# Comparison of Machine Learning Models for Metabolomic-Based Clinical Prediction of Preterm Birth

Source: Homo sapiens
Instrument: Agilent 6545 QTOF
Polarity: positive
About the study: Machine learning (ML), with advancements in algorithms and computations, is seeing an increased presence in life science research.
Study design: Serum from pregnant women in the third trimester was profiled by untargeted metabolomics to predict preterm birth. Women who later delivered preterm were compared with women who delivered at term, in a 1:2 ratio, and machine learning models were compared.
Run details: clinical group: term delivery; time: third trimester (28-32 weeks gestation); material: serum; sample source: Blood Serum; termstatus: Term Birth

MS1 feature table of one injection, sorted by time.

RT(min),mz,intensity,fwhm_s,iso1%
3.26,237.084,7.9e2,3,-
3.26,222.147,4.7e2,5,-
3.26,175.034,1.2e3,4,-
3.26,165.112,1.2e3,3,-
3.26,105.526,5.0e2,4,-
3.27,257.099,2.2e3,5,-
3.27,140.107,1.5e3,3,-
3.27,303.140,1.3e3,6,-
3.27,260.110,1.2e3,3,-
3.27,276.143,8.6e2,4,-
3.27,153.052,7.2e2,4,-
3.27,102.033,5.4e2,2,-
3.27,231.054,4.6e2,4,-
3.27,404.214,1.9e3,3,20
3.27,221.091,5.8e2,4,-
3.27,249.064,5.0e2,4,-
3.28,220.146,8.8e2,3,-
3.28,113.542,6.3e2,4,-
3.28,491.656,5.5e2,4,-
3.28,164.068,5.2e2,8,-
3.28,302.128,4.1e2,7,-
3.28,111.080,8.3e2,15,-
3.30,185.115,1.3e3,3,-
3.30,250.105,1.0e3,4,-
3.30,189.074,8.9e2,7,-
3.30,283.165,7.0e2,12,-
3.30,309.180,6.4e2,4,-
3.31,194.079,9.0e2,4,-
3.31,213.073,1.3e3,5,-
3.31,272.135,7.9e2,4,-
3.32,191.092,1.7e3,3,22
3.32,222.112,4.8e2,8,-
3.32,209.078,2.2e3,4,-
3.32,152.107,5.2e2,3,-
3.33,243.083,2.1e3,6,-
3.33,187.076,5.2e2,2,-
3.33,152.070,3.9e2,3,-
3.33,287.109,9.3e2,5,-
3.33,197.128,4.6e2,2,-
3.34,199.058,2.6e3,3,-
3.34,195.074,7.2e2,4,-
3.34,265.115,7.0e2,7,-
3.34,238.105,4.0e2,9,-
3.34,180.101,4.0e2,4,-
3.34,273.131,5.1e2,5,-
3.34,115.075,5.0e2,4,-
3.34,121.539,4.8e2,3,-
3.34,229.038,4.5e2,4,-
3.34,223.094,4.2e2,2,-
3.35,145.086,2.0e3,3,-
3.35,542.294,1.9e3,3,33
3.35,103.528,8.0e2,4,-
3.35,105.015,6.3e2,4,-
3.35,357.089,4.8e2,2,-
3.35,329.090,4.6e2,2,-
3.35,114.969,4.1e2,5,-
3.36,363.131,1.9e3,2,-
3.36,167.067,1.3e3,3,-
3.36,109.064,1.2e3,4,-
3.36,173.065,1.1e3,3,-
3.36,57.069,1.0e3,3,-
3.36,242.070,8.6e2,4,-
3.36,124.042,8.4e2,3,-
3.36,293.090,6.3e2,4,-
3.36,269.030,5.7e2,4,-
3.36,124.990,5.3e2,3,-
3.36,97.991,4.3e2,4,-
3.36,129.038,4.0e2,3,-
3.36,167.997,2.2e3,3,-
3.36,124.007,8.5e2,4,-
3.36,98.976,6.9e2,4,-
3.36,391.130,6.2e2,2,-
3.36,139.073,6.1e2,3,-
3.36,264.039,5.2e2,4,-
3.36,263.020,4.4e2,3,-
3.36,191.029,4.0e2,3,-
3.37,334.173,9.2e2,3,-
3.37,228.124,8.2e2,5,-
3.37,464.235,7.4e2,6,-
3.37,351.151,7.0e2,6,-
3.37,201.043,5.9e2,3,-
3.37,267.131,5.5e2,4,-
3.37,275.083,5.2e2,3,-
3.37,196.095,5.1e2,18,-
3.37,89.530,5.0e2,4,-
3.37,133.047,5.0e2,3,-
3.37,245.100,4.6e2,4,-
3.37,282.131,4.3e2,5,-
3.37,367.183,1.7e3,5,-
3.37,432.209,1.6e3,4,20
3.37,163.034,7.2e2,3,-
3.37,277.115,6.9e2,9,-
3.37,237.109,4.6e2,5,-
3.38,485.357,2.7e3,3,26
3.38,225.109,1.6e3,5,-
3.38,367.149,1.3e3,6,-
3.38,202.108,1.2e3,3,-
3.38,425.188,9.9e2,2,-
3.38,171.099,9.5e2,3,-
3.38,170.082,5.9e2,3,-
3.38,337.172,3.9e2,3,-
3.38,184.097,1.4e3,3,-
3.38,395.177,9.4e2,3,-
3.38,175.096,3.9e2,2,-
3.39,202.047,7.4e2,5,-
3.39,521.333,4.9e2,3,-
3.39,316.162,4.8e2,3,-
3.39,211.144,1.2e3,4,-
3.39,249.157,1.0e3,4,-
3.39,437.311,4.4e2,3,-
3.40,178.084,1.7e3,8,-
3.40,225.073,1.7e3,10,-
3.40,321.141,1.4e3,3,-
3.40,120.081,1.0e3,3,-
3.40,255.120,9.4e2,6,-
3.40,299.159,6.4e2,3,-
3.41,225.122,1.2e3,3,-
3.41,102.091,6.5e2,4,-
3.41,267.169,5.2e2,2,-
3.41,156.102,4.1e2,5,-
3.41,239.148,1.9e3,3,-
3.41,139.051,9.5e2,3,-
3.41,294.136,5.7e2,4,-
3.41,256.175,5.2e2,3,-
3.42,203.029,6.5e2,4,-
3.42,307.162,6.4e2,8,-
3.42,323.100,6.2e2,4,-
3.42,223.144,1.0e3,3,-
3.42,73.065,6.1e2,3,-
3.42,87.028,5.3e2,4,-
3.42,107.541,4.9e2,4,-
3.42,145.017,4.0e2,2,-
3.43,166.084,2.5e3,4,-
3.43,219.054,1.4e3,3,-
3.43,104.518,1.0e3,4,-
3.43,144.102,8.1e2,4,-
3.43,89.060,5.0e2,3,-
3.43,548.380,4.0e2,5,-
3.43,208.028,9.0e2,3,-
3.43,148.028,4.7e2,2,-
3.43,69.993,3.9e2,4,-
3.44,569.292,8.6e2,3,-
3.44,259.048,8.5e2,4,-
3.44,241.154,7.5e2,3,-
3.44,373.191,5.8e2,16,-
3.44,115.075,5.0e2,3,-
3.44,130.527,4.8e2,4,-
3.44,346.173,4.3e2,7,-
3.44,117.102,2.5e3,3,-
3.44,394.233,1.5e3,10,-
3.44,151.038,9.1e2,5,-
3.44,130.028,4.9e2,3,-
3.44,214.046,4.4e2,3,-
3.45,265.024,4.8e2,3,-
3.46,693.366,7.6e2,3,-
3.46,180.064,6.2e2,7,-
3.46,276.117,4.4e2,4,-
3.46,542.294,1.8e3,3,25
3.46,478.251,1.6e3,3,22
3.46,130.065,1.4e3,4,-
3.46,249.061,1.2e3,5,-
3.46,239.141,8.2e2,3,-
3.46,152.082,4.9e2,3,-
3.46,139.085,4.3e2,9,-
3.46,91.054,4.2e2,4,-
3.47,170.060,2.6e3,3,-
3.47,257.099,2.6e3,6,14
3.47,390.199,2.4e3,4,18
3.47,441.331,1.7e3,3,27
3.47,379.183,1.6e3,3,18
3.47,267.133,1.0e3,5,-
3.47,302.147,9.6e2,3,-
3.47,409.188,7.4e2,3,-
3.47,142.064,6.2e2,4,-
3.47,117.057,5.5e2,3,-
3.47,160.076,5.3e2,4,-
3.47,122.025,4.9e2,2,-
3.47,228.087,4.4e2,2,-
3.47,270.095,8.4e2,3,-
3.47,115.054,4.5e2,2,-
3.48,143.072,1.2e3,3,-
3.48,217.068,1.1e3,4,-
3.48,431.226,1.0e3,2,-
3.48,256.116,6.2e2,6,-
3.48,289.049,4.9e2,5,-
3.48,250.105,4.4e2,4,-
3.48,301.125,2.1e3,4,-
3.48,515.283,6.8e2,3,-
3.48,119.068,4.9e2,3,-
3.48,97.065,4.2e2,5,-
3.49,235.105,1.1e3,3,-
3.49,297.092,4.4e2,6,-
3.50,114.091,1.4e3,4,-
3.50,200.090,1.4e3,4,-
3.50,237.109,1.0e3,4,-
3.50,161.065,4.5e2,3,-
3.51,299.114,4.1e2,3,-
3.51,130.966,4.1e2,44,-
3.52,269.099,9.8e2,10,-
3.52,289.125,9.7e2,4,-
